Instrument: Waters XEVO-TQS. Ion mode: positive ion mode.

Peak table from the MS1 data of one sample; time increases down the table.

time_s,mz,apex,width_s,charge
102,58.114,4.8e6,9,-
113,140.154,5.2e6,214,-
116,139.770,6.0e6,30,-
122,130.868,4.7e6,56,-
134,98.911,7.0e6,125,-
135,99.103,7.3e6,172,-
138,116.843,5.0e6,7,-
139,98.719,6.4e6,155,-
142,98.783,6.7e6,142,-
145,131.188,4.6e6,14,-
150,139.962,7.1e6,91,-
150,99.295,4.7e6,125,-
156,98.655,5.7e6,156,-
159,131.060,5.0e6,14,-
160,98.526,5.2e6,73,-
162,139.642,6.0e6,75,-
171,98.591,5.6e6,114,-
172,99.167,6.7e6,196,-
176,98.975,8.2e6,166,-
179,130.932,4.8e6,28,-
180,99.231,6.5e6,136,-
184,59.587,6.3e6,137,-
185,152.898,5.1e6,17,-
202,98.847,7.5e6,125,-
211,140.282,4.6e6,122,-
212,139.834,6.1e6,101,-
226,99.039,7.4e6,171,-
247,116.907,4.9e6,55,-
266,117.483,4.7e6,16,-
287,143.164,4.5e6,43,-
289,57.922,4.5e6,41,-
296,124.656,5.3e6,31,-
299,143.036,4.6e6,24,-
306,112.296,4.6e6,7,-
323,112.232,5.7e6,21,-
328,111.976,5.5e6,32,-
339,121.198,4.7e6,58,-
351,109.158,4.9e6,79,-
352,109.286,4.9e6,85,-
354,108.773,5.1e6,65,-
357,139.449,5.9e6,36,-
358,139.257,9.8e6,45,-
360,138.681,7.8e6,52,-
362,148.991,5.0e6,7,-
363,138.809,8.9e6,37,-
364,139.321,8.7e6,41,-
364,138.617,8.4e6,25,-
366,152.770,7.3e6,36,-
366,152.898,6.7e6,67,-
366,109.222,5.4e6,33,-
366,109.094,5.0e6,96,-
367,139.385,8.0e6,42,-
368,153.154,6.9e6,64,-
369,152.834,6.5e6,75,-
370,152.706,5.8e6,35,-
370,152.642,5.0e6,89,-
371,153.410,5.5e6,62,-
373,153.026,7.5e6,59,-
374,182.036,1.6e7,27,-
374,182.484,1.3e7,21,-
374,181.716,1.1e7,23,-
375,181.780,1.2e7,24,-
375,153.346,7.0e6,61,-
376,182.164,1.7e7,23,-
376,182.420,1.7e7,21,-
376,182.356,1.7e7,21,-
376,182.228,1.7e7,24,-
376,182.292,1.5e7,27,-
376,181.651,7.5e6,20,-
376,182.612,5.3e6,21,-
377,181.972,1.6e7,24,-
377,182.548,9.3e6,21,-
377,100.192,5.0e6,29,-
377,83.156,4.8e6,53,-
377,118.828,4.6e6,13,-
378,182.100,1.9e7,22,-
378,100.256,5.5e6,21,-
378,183.124,5.1e6,25,-
378,100.320,5.1e6,26,-
378,82.964,5.0e6,20,-
378,99.999,4.7e6,20,-
379,181.844,1.4e7,22,-
379,99.871,5.1e6,32,-
380,181.908,1.3e7,25,-
380,100.128,5.1e6,30,-
381,97.118,4.9e6,116,-
382,125.296,1.1e7,45,-
382,124.592,6.7e6,36,-
382,125.424,6.4e6,59,-
382,82.836,4.8e6,48,-
385,125.168,1.1e7,57,-
386,124.784,9.7e6,56,-
387,124.912,1.1e7,51,-
388,125.232,1.1e7,50,-
388,125.040,1.0e7,57,-
388,124.848,1.0e7,54,-
388,109.030,5.4e6,68,-
390,125.104,1.2e7,55,-
390,124.656,7.9e6,53,-
391,124.976,1.1e7,51,-
391,152.065,4.7e6,33,-
392,124.720,9.1e6,50,-
392,125.360,8.8e6,57,-
393,70.027,5.6e6,67,-
396,69.899,6.8e6,63,-
398,152.962,7.2e6,59,-
400,153.282,7.3e6,31,-
401,69.771,7.1e6,56,-
402,69.835,5.7e6,82,-
403,111.271,2.1e7,66,-
403,69.642,5.3e6,52,-
404,110.695,1.4e7,71,-
404,177.105,4.8e6,24,-
405,110.951,2.1e7,59,-
405,110.567,8.4e6,52,-
405,70.283,5.1e6,76,-
406,111.335,1.8e7,62,-
406,111.463,7.5e6,66,-
406,393.153,6.8e6,12,-
406,371.319,6.4e6,20,-
406,393.217,6.0e6,24,-
406,370.935,5.8e6,32,-
406,392.961,5.1e6,17,-
406,370.807,5.0e6,19,-
407,110.887,2.1e7,76,-
407,370.999,6.9e6,17,-
407,371.063,6.4e6,21,-
407,371.127,6.2e6,16,-
407,371.191,6.1e6,23,-
407,370.871,5.6e6,20,-
407,393.025,5.0e6,27,-
408,70.091,6.1e6,57,-
408,371.511,4.9e6,14,-
408,393.345,4.7e6,22,-
409,111.079,2.0e7,66,-
409,111.399,1.3e7,59,-
409,110.631,1.2e7,54,-
409,371.255,7.0e6,19,-
409,133.301,5.9e6,24,-
409,392.833,4.6e6,20,-
410,88.920,5.3e6,23,-
410,371.383,5.2e6,18,-
411,371.447,5.1e6,19,-
411,89.048,5.0e6,31,-
411,89.112,4.6e6,24,-
412,70.155,5.8e6,61,-
412,133.365,4.7e6,17,-
412,393.409,4.6e6,27,-
413,393.089,5.7e6,18,-
414,111.015,2.0e7,70,-
414,110.759,1.7e7,67,-
415,110.823,1.8e7,59,-
415,393.281,6.0e6,27,-
416,111.207,2.1e7,66,-
417,111.143,2.1e7,61,-
417,70.219,6.1e6,48,-
417,140.154,6.1e6,26,-
417,288.719,5.4e6,16,-
417,69.707,5.0e6,56,-
417,126.001,4.6e6,18,-
418,288.975,7.3e6,19,-
418,69.963,5.4e6,59,-
418,139.577,5.2e6,47,-
418,133.173,4.7e6,24,-
419,99.359,1.5e7,14,-
419,167.435,8.4e6,20,-
419,289.167,6.8e6,18,-
419,140.026,6.8e6,18,-
419,289.295,6.6e6,20,-
419,289.039,6.4e6,23,-
419,289.359,6.3e6,18,-
419,288.911,6.1e6,21,-
419,289.103,6.1e6,14,-
419,139.513,5.8e6,26,-
419,139.770,5.4e6,21,-
419,139.642,5.1e6,23,-
419,140.282,5.1e6,20,-
419,279.946,4.5e6,22,-
420,98.462,1.9e7,14,-
420,167.243,1.2e7,21,-
420,288.847,6.4e6,18,-
420,288.783,6.3e6,14,-
420,166.602,4.8e6,27,-
420,68.105,4.7e6,10,-
420,226.093,4.6e6,16,-
421,140.218,6.7e6,24,-
421,139.898,5.6e6,20,-
421,279.562,5.4e6,65,-
421,280.010,4.6e6,5,-
422,167.115,1.3e7,19,-
422,166.923,1.3e7,20,-
422,98.398,6.1e6,16,-
422,67.721,4.7e6,14,-
423,289.231,6.7e6,20,-
423,226.285,5.4e6,20,-
423,68.041,4.8e6,13,-
424,166.987,1.4e7,17,-
424,166.859,1.1e7,23,-
424,166.730,1.1e7,16,-
424,167.499,6.3e6,18,-
425,166.794,9.8e6,18,-
425,289.423,5.9e6,17,-
425,139.834,5.4e6,31,-
426,167.307,1.3e7,19,-
426,167.563,4.8e6,15,-
426,340.905,4.6e6,5,-
427,167.051,1.2e7,19,-
427,167.371,1.1e7,18,-
427,126.129,4.9e6,12,-
428,162.824,4.8e6,18,-
429,167.179,1.1e7,21,-
429,166.666,9.0e6,18,-
429,225.837,5.6e6,15,-
431,118.764,5.3e6,58,-
433,390.400,6.5e6,20,-
433,97.182,6.0e6,73,-
433,390.208,5.3e6,16,-
433,390.336,5.1e6,18,-
433,389.888,4.8e6,15,-
434,178.450,5.4e6,32,-
434,390.016,5.1e6,18,-
434,390.272,4.8e6,17,-
434,390.464,4.8e6,19,-
434,390.528,4.6e6,15,-
435,281.163,4.5e6,14,-
436,58.050,5.0e6,26,-
436,389.952,4.8e6,18,-
436,710.137,4.5e6,5,-
437,178.065,6.7e6,49,-
437,178.193,6.5e6,55,-
437,390.144,5.8e6,18,-
437,390.080,5.4e6,15,-
440,389.824,5.1e6,15,-
440,90.713,4.9e6,9,-
441,91.097,5.8e6,19,-
442,96.797,5.5e6,28,-
443,178.257,7.7e6,44,-
443,119.340,5.3e6,39,-
443,96.925,5.0e6,54,-
443,118.636,4.7e6,23,-
444,278.538,5.6e6,57,-
444,295.122,4.7e6,5,-
445,153.346,5.0e6,38,-
446,178.321,7.1e6,39,-
446,178.386,5.6e6,41,-
446,177.681,5.2e6,32,-
446,119.148,5.1e6,43,-
446,121.134,4.6e6,16,-
447,415.627,6.4e6,16,-
447,118.956,5.8e6,43,-
447,148.735,4.8e6,11,-
447,219.241,4.7e6,19,-
447,431.826,4.6e6,10,-
448,178.129,6.2e6,48,-
448,91.161,5.2e6,46,-
449,415.371,8.9e6,21,-
449,415.051,8.3e6,24,-
449,415.115,8.0e6,24,-
449,415.563,6.0e6,21,-
449,279.626,4.9e6,74,-
449,89.304,4.8e6,35,-
450,415.243,1.1e7,14,-
450,415.179,1.1e7,14,-
450,414.795,7.6e6,19,-
450,214.631,5.0e6,13,-
450,162.888,4.6e6,16,-
451,414.987,9.2e6,15,-
451,414.859,8.9e6,15,-
451,415.435,8.6e6,15,-
451,414.923,7.7e6,18,-
451,415.499,7.6e6,23,-
451,119.212,6.9e6,68,-
451,414.731,6.7e6,21,-
451,436.884,6.1e6,23,-
451,178.001,6.0e6,53,-
451,436.756,4.7e6,13,-
451,118.700,4.7e6,56,-
452,415.307,8.4e6,22,-
452,119.084,5.4e6,41,-
452,277.385,4.7e6,18,-
453,118.828,5.9e6,51,-
454,285.325,5.7e6,10,-
454,265.283,5.6e6,16,-
454,177.169,5.3e6,33,-
454,177.745,5.3e6,36,-
454,91.097,5.3e6,13,-
454,177.297,5.0e6,17,-
455,177.937,6.3e6,32,-
455,265.027,5.4e6,20,-
455,177.809,5.4e6,38,-
455,91.226,5.1e6,39,-
455,264.898,4.9e6,17,-
455,119.276,4.9e6,34,-
455,277.257,4.7e6,20,-
456,166.666,9.2e6,32,-
456,166.602,5.3e6,18,-
456,177.041,5.1e6,33,-
456,95.068,4.6e6,38,-
457,167.243,1.1e7,30,-
457,167.499,6.9e6,22,-
457,177.873,6.1e6,43,-
457,268.228,5.6e6,27,-
457,230.448,5.5e6,16,-
457,225.965,5.1e6,7,-
457,225.773,4.8e6,6,-
458,265.091,5.5e6,14,-
458,226.285,5.2e6,7,-
458,88.664,5.1e6,24,-
458,226.029,4.9e6,20,-
458,90.777,4.6e6,45,-
459,264.963,5.4e6,11,-
459,177.233,5.2e6,32,-
459,164.809,5.2e6,13,-
459,385.406,4.9e6,19,-
459,158.405,4.8e6,15,-
460,167.179,1.2e7,24,-
460,167.115,1.1e7,34,-
460,167.371,1.0e7,28,-
460,166.794,9.9e6,24,-
460,436.820,5.8e6,28,-
460,91.033,5.5e6,35,-
460,90.969,5.3e6,16,-
460,265.219,5.2e6,18,-
460,242.230,5.0e6,10,-
460,815.067,5.0e6,25,-
460,242.550,4.9e6,8,-
460,242.422,4.8e6,7,-
460,241.974,4.5e6,6,-
461,182.484,5.9e6,14,-
461,88.728,5.8e6,38,-
461,810.650,5.6e6,19,-
461,242.358,5.2e6,8,-
461,118.828,4.7e6,7,-
462,166.987,1.1e7,23,-
462,437.716,4.8e6,8,-
462,95.132,4.8e6,13,-
463,810.522,7.3e6,29,-
463,97.118,6.6e6,25,-
463,458.909,4.6e6,6,-
464,810.394,6.7e6,37,-
464,284.941,5.6e6,18,-
464,229.807,5.3e6,8,-
464,815.323,5.1e6,19,-
464,277.001,4.7e6,6,-
464,176.977,4.6e6,26,-
464,385.149,4.6e6,27,-
465,109.030,6.4e6,14,-
465,810.138,6.4e6,31,-
465,132.597,5.9e6,51,-
465,815.131,4.8e6,15,-
465,284.877,4.7e6,8,-
465,276.745,4.5e6,22,-
466,385.213,5.4e6,18,-
466,119.020,5.4e6,55,-
466,815.195,5.3e6,20,-
466,82.964,4.9e6,6,-
466,109.222,4.9e6,22,-
467,815.387,5.8e6,22,-
467,152.898,5.6e6,7,-
467,810.586,5.3e6,28,-
468,810.266,7.3e6,31,-
468,242.102,5.4e6,11,-
468,385.021,5.0e6,31,-
469,809.945,5.9e6,30,-
469,268.356,5.2e6,16,-
469,124.656,4.9e6,5,-
469,426.896,4.7e6,10,-
470,810.458,6.1e6,27,-
470,96.989,5.6e6,61,-
470,384.893,5.4e6,6,-
470,97.310,5.1e6,7,-
471,99.039,7.4e6,17,-
471,268.164,5.3e6,9,-
471,815.003,4.8e6,10,-
471,181.780,4.8e6,28,-
471,231.152,4.8e6,11,-
472,810.074,7.9e6,23,-
472,810.202,7.4e6,34,-
472,810.330,7.0e6,31,-
472,138.681,6.5e6,20,-
472,176.849,5.7e6,14,-
472,214.951,5.6e6,16,-
472,163.336,4.6e6,14,-
473,99.103,6.5e6,15,-
473,459.230,6.3e6,7,-
473,96.797,5.8e6,15,-
473,80.978,5.7e6,5,-
474,177.041,7.1e6,24,-
474,58.499,6.8e6,78,-
474,98.847,4.9e6,14,-
474,317.021,4.8e6,19,-
475,179.090,6.3e6,30,-
475,230.192,6.2e6,48,-
475,317.341,5.8e6,9,-
475,98.655,5.6e6,9,-
475,364.532,5.3e6,78,-
475,82.900,5.3e6,6,-
475,219.177,5.1e6,38,-
475,96.925,4.9e6,11,-
475,395.074,4.7e6,8,-
